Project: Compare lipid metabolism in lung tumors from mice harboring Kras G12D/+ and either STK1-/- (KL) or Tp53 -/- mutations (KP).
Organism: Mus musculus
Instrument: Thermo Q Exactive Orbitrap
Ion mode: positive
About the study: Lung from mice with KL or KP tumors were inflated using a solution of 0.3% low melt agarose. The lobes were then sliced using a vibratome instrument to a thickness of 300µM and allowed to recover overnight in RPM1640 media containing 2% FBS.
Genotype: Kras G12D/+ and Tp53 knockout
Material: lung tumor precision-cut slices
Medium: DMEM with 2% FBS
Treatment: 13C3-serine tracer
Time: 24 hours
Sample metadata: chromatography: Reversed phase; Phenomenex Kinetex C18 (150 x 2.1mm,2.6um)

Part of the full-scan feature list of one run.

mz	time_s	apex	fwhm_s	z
890.724	895	2.0e6	10	1
804.685	895	1.1e6	9	1
924.792	896	5.0e6	21	-
938.793	896	1.5e6	14	-
933.822	896	8.9e5	16	1
859.699	896	8.3e5	16	-
908.828	897	4.1e6	18	1
913.844	897	3.8e6	19	1
999.820	897	1.3e6	15	-
918.862	897	1.2e6	15	-
801.684	897	9.4e5	7	1
573.488	898	5.1e6	8	1
692.619	898	1.7e6	9	1
858.695	898	1.3e6	10	-
927.784	898	9.4e5	15	-
923.736	898	8.9e5	16	-
1423.965	899	7.0e6	7	1
1445.947	899	3.3e6	7	1
912.841	899	4.4e6	20	-
907.764	899	2.7e6	20	-
657.582	899	1.0e6	8	-
766.635	899	8.3e5	4	1
920.868	899	7.4e5	17	-
674.608	900	1.3e6	6	1
942.825	900	9.4e5	16	-
860.677	900	7.7e5	7	1
921.732	900	2.2e6	18	-
915.851	901	3.0e6	18	1
832.735	901	2.2e6	8	1
953.759	901	6.7e5	32	-
830.700	901	2.0e6	9	1
810.601	901	6.6e5	10	-
949.805	902	7.5e6	31	-
742.599	902	7.1e5	5	1
831.731	902	3.3e6	8	-
926.782	902	1.6e6	15	-
939.796	902	1.2e6	13	-
858.792	902	9.2e5	7	-
712.682	902	7.3e5	7	-
917.700	903	4.8e6	16	1
919.866	903	1.0e6	10	-
871.680	903	1.0e6	5	-
682.671	903	1.0e6	7	-
1515.008	903	9.0e5	8	1
756.552	903	6.7e5	8	-
1497.981	903	8.2e5	7	1
922.737	904	1.5e6	20	-
865.714	904	4.0e6	7	-
797.663	904	1.6e6	15	1
664.660	904	1.0e6	8	-
665.663	905	8.0e5	6	1
847.743	906	7.6e5	9	-
1551.364	906	1.9e6	7	1
1555.396	906	1.7e6	7	1
813.638	906	7.5e5	6	-
1529.383	907	1.3e6	7	1
674.633	907	5.7e6	7	-
689.604	907	1.6e6	6	-
1447.302	907	8.2e5	8	1
602.624	907	8.2e5	6	-
1536.415	908	1.7e6	8	-
711.700	908	7.8e5	9	1
688.601	909	2.5e6	7	-
675.636	909	1.5e6	7	-
1512.423	909	1.2e6	8	1
614.624	910	5.8e6	7	1
709.693	910	3.2e6	8	1
623.504	910	1.5e6	23	1
770.651	910	7.2e5	5	-
1510.417	910	7.1e5	9	-
608.634	910	2.9e6	7	-
1491.008	910	1.4e6	6	1
742.635	910	7.1e5	7	-
748.613	910	7.0e5	7	-
1537.422	910	6.8e5	8	-
1535.412	911	2.0e6	8	-
870.751	911	1.3e6	2	-
908.711	911	9.8e5	6	-
556.530	912	8.0e6	6	1
873.750	912	1.6e6	15	1
1348.282	912	8.4e5	6	1
716.634	912	6.9e5	22	-
754.692	912	1.4e6	12	1
609.637	912	1.2e6	6	-
871.746	912	9.4e5	9	-
1326.301	913	1.4e6	4	1
1509.413	913	7.8e5	10	-
1471.963	913	4.9e6	9	1
583.566	914	3.9e6	6	1
808.776	915	2.5e6	26	1
909.809	915	1.3e6	13	-
565.556	915	3.8e6	6	1
1026.849	915	1.3e6	20	1
832.776	916	7.0e6	24	1
842.745	916	3.5e6	6	-
698.642	916	2.5e6	7	1
718.635	916	2.0e6	11	1
844.751	916	1.7e6	5	1
864.727	916	9.5e5	4	1
852.647	916	8.5e5	10	-
598.577	916	7.4e5	6	1
982.880	916	3.4e6	37	-
1351.374	916	2.5e6	9	1
580.539	917	6.6e5	21	-
603.535	918	1.8e6	22	-
919.830	918	7.0e5	24	-
920.312	918	1.6e6	5	1
538.528	918	1.3e6	19	-
634.651	919	4.7e6	6	-
894.862	919	2.6e6	17	-
1350.374	919	1.6e6	12	-
894.831	919	1.6e6	18	-
896.836	919	1.5e6	14	-
1354.371	919	1.3e6	10	1
904.776	919	1.3e6	9	-
891.820	919	1.3e6	15	-
899.877	919	1.2e6	15	-
694.598	919	9.4e5	7	-
897.841	919	1.6e6	18	1
897.870	919	1.3e6	21	-
866.767	919	8.2e5	19	-
606.544	920	1.3e6	16	-
1738.581	920	1.3e6	12	-
984.886	920	1.0e6	31	-
1040.770	920	9.5e5	7	1
888.810	920	9.5e5	9	1
905.897	920	8.1e5	15	-
919.716	920	7.2e5	7	-
908.806	921	2.4e6	17	-
1416.991	921	1.2e6	13	-
1400.969	921	1.0e6	11	-
540.534	921	9.3e5	15	1
907.875	921	7.5e5	11	-
922.836	921	7.4e5	9	1
885.831	921	5.1e6	20	-
886.835	921	5.0e6	20	-
895.835	921	2.0e6	18	-
892.825	921	1.5e6	15	-
918.828	921	1.5e6	20	-
887.746	922	3.5e6	29	-
921.694	922	1.8e6	9	1
901.853	922	7.7e5	10	-
848.683	922	7.0e5	12	-
642.603	922	7.2e6	7	1
900.742	922	3.0e6	18	1
897.731	922	2.7e6	18	-
903.892	922	1.3e6	15	-
810.756	922	1.0e6	20	-
893.859	923	4.4e6	20	-
537.524	923	3.1e6	21	-
883.765	923	2.3e6	17	-
893.828	923	2.1e6	18	-
890.756	923	1.4e6	17	1
1399.965	923	1.2e6	11	-
854.746	923	1.2e6	6	1
647.459	923	8.6e5	6	1
1741.592	923	8.1e5	14	-
906.812	923	7.8e5	12	1
579.517	923	7.2e5	16	-
889.845	923	7.9e6	20	-
891.852	923	6.4e6	20	-
884.828	923	3.9e6	19	-
895.865	923	2.7e6	18	1
983.883	923	2.4e6	32	-
886.773	923	2.3e6	14	-
903.742	923	2.2e6	14	1
865.766	923	1.5e6	19	-
647.559	923	1.3e6	7	1
1417.995	923	9.6e5	7	1
1743.537	923	7.5e5	13	1
887.838	924	6.5e6	19	1
914.817	924	2.4e6	27	-
888.750	924	2.4e6	20	-
953.780	924	1.1e6	11	1
604.538	924	8.1e5	23	-
921.834	924	1.3e6	19	-
901.885	924	1.1e6	16	1
1742.596	924	6.6e5	12	-
886.804	925	6.6e6	20	1
985.890	925	2.0e6	36	-
578.513	925	1.4e6	19	-
890.818	925	1.3e6	17	-
1739.584	925	1.2e6	12	1
900.881	925	9.8e5	13	-
860.772	925	9.7e5	15	-
898.874	925	9.2e5	17	-
883.825	925	5.9e6	19	-
890.848	925	5.4e6	20	-
892.855	925	3.8e6	20	-
781.460	925	2.7e6	6	1
867.813	925	2.3e6	23	-
917.827	925	1.8e6	24	-
952.777	925	1.6e6	14	-
582.545	925	1.5e6	17	-
700.682	926	9.5e5	13	-
889.753	926	9.4e5	16	-
656.583	926	2.6e6	7	1
605.549	927	2.4e6	7	1
866.725	927	7.9e6	14	1
986.893	927	1.3e6	28	1
947.709	927	8.8e5	12	-
922.726	927	6.9e5	8	-
864.803	928	1.9e6	25	1
699.678	928	1.5e6	16	-
934.814	928	1.4e6	22	-
948.713	928	9.6e5	10	1
903.720	928	8.1e5	12	-
684.666	928	7.4e5	6	-
669.622	929	7.7e5	10	-
784.733	930	1.2e6	9	-
944.761	930	3.8e6	13	-
1493.024	930	1.7e6	9	1
878.764	930	1.3e6	14	-
702.676	930	9.8e5	8	1
788.749	930	9.8e5	9	-
676.626	931	1.0e6	6	1
674.643	932	4.1e6	7	-
968.761	932	1.8e6	31	1
633.582	932	1.3e6	9	1
790.695	932	1.2e6	10	1
858.719	932	8.4e5	9	1
540.504	932	7.3e5	7	-
1497.979	932	7.0e5	7	1
966.755	932	6.6e6	30	-
932.807	932	4.9e6	23	-
1425.981	932	3.2e6	13	1
635.653	932	2.9e6	6	-
636.656	932	2.8e6	7	1
1447.963	932	1.7e6	13	-
868.816	932	1.5e6	17	1
668.619	932	1.5e6	9	-
947.730	932	1.3e6	7	-
1305.318	932	1.2e6	4	1
1534.415	932	7.9e5	5	1
880.680	932	6.7e5	8	1
1444.011	933	3.5e6	10	1
1475.997	933	1.6e6	7	1
828.745	933	1.4e6	15	1
1327.301	933	7.2e5	4	1
971.710	933	6.6e5	9	-
675.646	933	3.2e6	7	-
676.649	934	3.4e6	6	1
1448.967	934	1.7e6	11	-
967.758	934	5.1e6	30	-
845.749	934	4.0e6	11	-
933.810	934	3.5e6	24	-
573.488	934	2.3e6	8	1
946.727	934	2.3e6	11	-
1443.008	935	3.7e6	10	-
847.755	935	2.8e6	8	-
847.679	935	1.2e6	20	-
956.808	935	3.7e6	18	-
846.752	936	2.9e6	11	-
696.687	936	2.5e6	8	1
899.765	936	1.2e6	13	-
1517.023	937	6.5e5	12	1
609.582	937	1.5e6	8	1
592.575	937	9.1e5	7	-
679.679	938	6.6e6	6	-
692.634	938	4.0e6	14	-
897.695	938	3.1e6	27	-
957.810	938	2.3e6	19	-
547.473	938	7.4e5	9	-
960.861	938	7.1e5	16	-
680.683	938	5.0e6	7	1
716.619	938	7.3e5	12	1
857.748	939	2.0e6	13	1
591.571	939	1.5e6	7	-
634.640	939	7.6e5	14	-
626.608	939	2.1e6	8	1
693.638	939	2.0e6	16	-
978.760	939	1.8e6	14	-
682.598	939	1.4e6	7	-
938.819	939	1.0e6	20	-
1054.297	940	4.0e6	7	1
896.754	940	1.8e6	13	1
898.698	941	2.1e6	13	1
953.758	941	1.2e6	17	-
743.653	941	1.0e6	13	-
683.601	941	6.7e5	11	-
979.764	941	6.6e5	17	-
856.746	941	6.6e5	10	-
894.704	942	2.8e6	18	-
686.642	942	9.9e5	8	-
941.829	942	9.5e5	19	1
687.646	942	7.4e5	6	-
957.849	943	5.1e6	97	-
886.786	943	2.4e6	35	1
780.708	943	2.1e6	40	1
977.757	943	2.0e6	18	-
913.669	943	1.2e6	13	1
824.682	943	1.1e6	25	1
954.761	943	1.0e6	11	-
622.650	943	8.8e5	6	-
756.553	943	7.8e5	9	-
625.519	943	2.6e6	29	-
742.650	944	1.5e6	16	-
959.857	944	1.2e6	17	-
974.808	944	6.4e6	20	-
893.701	944	4.7e6	19	-
914.793	944	2.0e6	17	-
902.781	945	2.0e6	13	1
921.763	945	8.3e5	11	-
996.802	946	6.4e6	16	-
823.679	946	2.5e6	26	-
694.634	946	2.3e6	8	-
929.749	946	1.9e6	23	-
880.737	946	1.6e6	18	-
915.796	946	1.1e6	13	-
940.863	946	9.4e5	23	-
732.614	946	8.6e5	7	1
895.707	946	8.4e5	17	1
855.745	946	9.7e5	9	-
570.546	946	7.5e5	10	-
690.676	946	6.8e5	7	1
943.716	947	1.9e6	23	-
943.874	947	9.1e5	5	-
905.782	947	7.1e5	12	-
939.820	947	7.1e5	18	-
997.805	948	4.7e6	16	-
958.853	948	2.4e6	35	-
659.598	948	1.5e6	7	1
626.523	948	1.2e6	29	-
937.854	948	1.0e6	16	-
965.809	948	7.9e5	9	-
860.713	948	7.4e5	23	-
1733.467	948	7.4e5	10	-
1001.757	948	7.2e5	16	-
941.868	948	1.2e6	23	-
938.855	948	1.2e6	25	-
601.520	949	7.5e6	10	1
876.783	949	1.9e6	13	-
695.638	949	1.3e6	7	-
898.727	950	6.0e6	11	1
1473.979	950	4.2e6	10	1
936.850	950	8.7e5	21	-
834.719	950	8.3e5	7	1
1012.927	950	6.6e5	30	1
814.671	950	5.6e6	7	1
944.720	950	1.3e6	22	-
933.840	951	1.8e6	23	1
961.803	951	7.2e5	36	-
1021.726	951	7.0e5	12	-
980.846	951	5.7e6	44	-
821.733	951	1.8e6	23	-
939.860	951	1.4e6	24	-
709.618	951	8.2e5	12	-
942.871	952	6.6e5	18	-
1019.780	952	8.5e5	9	-
964.808	952	7.9e5	6	-
708.614	953	1.6e6	8	-
936.790	953	1.2e6	16	1
750.713	955	6.4e6	26	1
670.598	955	7.6e5	8	1
983.795	955	6.7e5	17	-
652.624	956	8.7e5	7	-
935.786	957	3.3e6	26	-
868.761	957	2.6e6	7	1
890.743	957	1.0e6	7	1
825.659	957	8.2e5	8	1
810.719	957	6.9e5	8	1
948.750	957	1.4e6	25	-
922.728	958	1.4e6	5	-
824.656	958	1.4e6	8	-
950.757	959	1.4e6	19	1
982.793	959	1.4e6	19	-
984.800	959	9.2e5	17	-
892.798	959	6.9e5	13	-
744.651	960	8.5e5	6	1
531.463	960	7.0e5	123	-
932.776	960	6.0e6	25	1
981.789	960	1.9e6	19	-
949.752	960	7.0e5	12	-
886.750	960	6.8e5	8	-
755.668	960	6.6e5	18	-
947.747	961	2.0e6	23	-
940.834	961	9.8e5	23	-
985.802	961	6.7e5	7	-
859.715	961	8.8e5	15	-
1686.469	962	8.0e5	14	-
968.840	963	7.2e5	21	-
509.493	963	7.4e5	13	1
947.710	964	2.4e6	19	1
720.650	964	2.2e6	11	1
920.828	964	7.5e5	7	-
963.684	964	7.2e5	14	-
1500.998	964	1.4e6	8	1
769.711	964	8.3e5	15	-
835.723	964	7.8e5	6	-
627.535	965	2.5e6	9	1
552.507	965	1.7e6	23	1
879.785	965	1.7e6	16	1
897.758	965	1.5e6	14	-
862.786	966	7.7e5	13	-
1495.039	966	3.9e6	9	1
1479.016	966	2.4e6	9	1
856.737	966	1.6e6	18	-
834.719	966	1.6e6	6	-
899.766	966	1.5e6	12	-
878.746	966	1.1e6	9	-
